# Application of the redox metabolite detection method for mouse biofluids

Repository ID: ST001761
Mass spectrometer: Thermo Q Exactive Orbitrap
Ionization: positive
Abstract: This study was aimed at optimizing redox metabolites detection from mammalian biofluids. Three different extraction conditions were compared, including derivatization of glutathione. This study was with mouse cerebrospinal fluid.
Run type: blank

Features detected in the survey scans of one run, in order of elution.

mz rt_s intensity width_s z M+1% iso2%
220.199 754 2.2e4 22 - - -
557.246 756 4.1e4 85 - - -
126.066 756 3.7e4 24 - - -
350.326 756 3.6e4 48 - - -
121.040 756 3.5e4 123 - - -
166.134 756 3.3e4 31 - - -
104.107 756 3.1e4 18 - - -
154.098 756 3.1e4 20 - - -
297.058 756 3.0e4 13 - - -
156.113 756 2.8e4 42 - - -
131.082 756 2.8e4 33 - - -
417.238 756 2.6e4 9 - - -
394.352 756 2.6e4 9 - - -
136.076 756 2.4e4 11 - - -
154.123 756 2.4e4 15 - - -
152.082 756 2.1e4 13 - - -
203.956 758 3.7e4 26 - - -
686.200 758 3.3e4 53 - - -
238.180 758 2.8e4 22 - - -
111.117 758 2.6e4 15 - - -
159.100 758 2.5e4 15 - - -
759.220 758 2.5e4 20 - - -
193.159 760 2.5e4 13 - - -
230.175 760 2.4e4 9 - - -
520.485 760 2.4e4 18 - - -
115.075 760 2.4e4 33 - - -
570.457 760 2.4e4 22 - - -
278.903 760 2.4e4 20 - - -
317.149 760 2.1e4 9 - - -
213.185 760 2.1e4 9 - - -
199.133 760 2.0e4 11 - - -
139.075 762 3.6e4 28 - - -
125.096 762 3.2e4 101 - - -
468.389 762 3.0e4 28 - - -
493.350 762 2.6e4 15 - - -
521.381 762 2.4e4 22 - - -
550.217 762 2.4e4 24 - - -
163.112 762 1.9e4 13 - - -
173.117 765 3.0e4 11 - - -
316.188 765 2.4e4 9 - - -
178.123 765 2.3e4 15 - - -
140.107 765 2.3e4 9 - - -
121.101 765 2.1e4 13 - - -
122.006 767 3.7e4 94 - - -
120.044 767 2.3e4 33 - - -
229.199 767 1.9e4 11 - - -
120.024 769 2.5e4 13 - - -
512.415 769 2.2e4 13 - - -
181.122 769 2.2e4 24 - - -
109.076 769 2.1e4 9 - - -
251.070 771 3.2e4 35 - - -
129.102 771 3.0e4 37 - - -
240.142 771 2.8e4 13 - - -
238.180 771 2.4e4 9 - - -
159.065 771 2.3e4 20 - - -
309.227 771 2.3e4 13 - - -
126.091 771 2.1e4 15 - - -
146.165 771 1.9e4 9 - - -
142.086 773 3.6e4 33 - - -
116.017 773 3.2e4 31 - - -
448.349 773 2.5e4 11 - - -
115.075 773 2.5e4 15 - - -
297.058 773 2.3e4 39 - - -
187.133 773 2.2e4 18 - - -
234.149 773 2.0e4 9 - - -
234.918 775 5.8e4 99 - - -
332.999 775 4.0e4 42 - - -
183.102 775 3.3e4 129 - - -
408.272 775 3.2e4 64 - - -
327.078 775 2.8e4 18 - - -
197.154 775 2.7e4 37 - - -
173.117 775 2.6e4 13 - - -
193.002 775 2.5e4 13 - - -
260.149 775 1.7e4 9 - - -
231.159 778 2.6e4 18 - - -
358.980 778 2.4e4 13 - - -
266.914 778 2.1e4 9 - - -
262.165 778 2.1e4 18 - - -
305.251 778 1.8e4 11 - - -
225.196 780 3.6e4 188 - - -
123.092 780 2.9e4 13 - - -
122.071 780 2.8e4 13 - - -
136.076 780 2.2e4 9 - - -
137.096 780 1.8e4 11 - - -
758.220 782 5.0e4 99 1 40 -
268.893 782 3.5e4 42 - - -
304.899 782 3.2e4 46 - - -
120.972 782 3.0e4 15 - - -
278.269 782 2.9e4 55 - - -
153.102 782 2.9e4 15 - - -
135.080 782 2.6e4 20 - - -
125.038 782 2.5e4 13 - - -
128.071 782 2.5e4 13 - - -
122.060 782 2.5e4 20 - - -
520.436 782 2.4e4 9 - - -
168.113 782 2.3e4 9 - - -
87.044 782 2.3e4 11 - - -
172.097 784 3.7e4 28 - - -
141.102 784 3.3e4 53 - - -
124.076 784 2.9e4 22 - - -
154.134 784 2.9e4 18 - - -
74.099 784 2.9e4 18 - - -
142.098 784 2.8e4 15 - - -
220.182 784 2.6e4 9 - - -
326.146 784 2.5e4 18 - - -
447.396 784 2.5e4 9 - - -
111.117 786 3.4e4 15 - - -
198.113 786 3.3e4 48 - - -
157.122 786 2.2e4 15 - - -
382.876 786 2.1e4 11 - - -
213.185 786 2.1e4 9 - - -
132.102 786 2.0e4 11 - - -
178.131 786 2.0e4 15 - - -
210.196 789 2.4e4 31 - - -
131.974 789 2.2e4 13 - - -
316.188 791 2.9e4 24 - - -
164.136 791 2.8e4 28 - - -
476.394 791 2.8e4 20 - - -
173.154 791 2.6e4 18 - - -
237.170 791 2.6e4 20 - - -
220.199 791 2.3e4 13 - - -
262.165 791 2.1e4 15 - - -
121.101 791 2.0e4 9 - - -
332.005 793 4.5e4 72 - - -
168.946 793 4.4e4 83 - - -
212.164 793 4.0e4 207 - - -
116.016 793 3.8e4 33 - - -
221.138 793 3.4e4 28 - - -
362.211 793 2.6e4 9 - - -
127.075 793 2.6e4 55 - - -
156.113 793 2.3e4 15 - - -
152.082 793 2.3e4 11 - - -
187.133 793 2.1e4 11 - - -
364.136 793 2.1e4 13 - - -
183.102 795 3.8e4 15 - - -
140.959 795 3.6e4 59 - - -
238.180 795 3.3e4 184 - - -
312.167 795 2.9e4 31 - - -
166.107 795 2.7e4 20 - - -
424.363 795 2.6e4 44 - - -
327.078 795 2.6e4 13 - - -
278.903 795 2.6e4 15 - - -
259.190 795 2.4e4 15 - - -
126.066 795 2.2e4 20 - - -
170.165 795 2.1e4 18 - - -
220.177 795 1.7e4 9 - - -
140.082 797 3.6e4 39 - - -
120.972 797 3.0e4 15 - - -
138.055 797 2.9e4 46 - - -
137.984 797 2.9e4 28 - - -
126.091 797 2.8e4 20 - - -
178.123 797 2.6e4 11 - - -
129.102 797 2.5e4 9 - - -
87.044 797 2.5e4 11 - - -
230.175 797 2.2e4 18 - - -
159.100 800 3.4e4 22 - - -
124.112 800 2.7e4 24 - - -
193.002 800 2.6e4 13 - - -
327.253 800 2.5e4 11 - - -
89.071 800 2.0e4 13 - - -
195.138 800 1.7e4 13 - - -
156.077 800 1.7e4 9 - - -
244.932 802 5.2e4 274 - - -
179.128 802 2.9e4 50 - - -
222.112 802 2.9e4 18 - - -
437.345 802 2.9e4 31 - - -
154.098 802 2.7e4 18 - - -
447.396 802 2.6e4 13 - - -
135.080 802 2.6e4 33 - - -
127.112 802 2.5e4 31 - - -
317.149 802 2.4e4 26 - - -
203.956 804 3.3e4 15 - - -
74.060 804 2.9e4 48 - - -
123.080 804 2.7e4 9 - - -
122.060 804 2.7e4 11 - - -
249.206 804 2.5e4 13 - - -
128.071 804 2.5e4 15 - - -
184.133 804 2.3e4 15 - - -
97.076 804 1.8e4 13 - - -
148.025 806 3.6e4 144 - - -
150.091 806 2.6e4 33 - - -
151.087 806 2.3e4 13 - - -
438.841 806 1.9e4 11 - - -
186.149 808 6.0e4 359 - - -
173.165 808 4.2e4 91 - - -
73.076 808 4.0e4 28 - - -
685.202 808 3.8e4 105 - - -
156.102 808 3.6e4 11 - - -
127.123 808 3.1e4 15 - - -
82.014 808 3.0e4 11 - - -
224.186 808 2.9e4 13 - - -
126.066 808 2.7e4 13 - - -
136.087 808 2.7e4 20 - - -
550.217 808 2.4e4 18 - - -
145.170 808 2.4e4 18 - - -
218.936 808 2.3e4 15 - - -
164.107 808 2.1e4 13 - - -
159.157 811 3.2e4 24 - - -
142.098 811 3.1e4 155 - - -
220.133 811 3.0e4 9 - - -
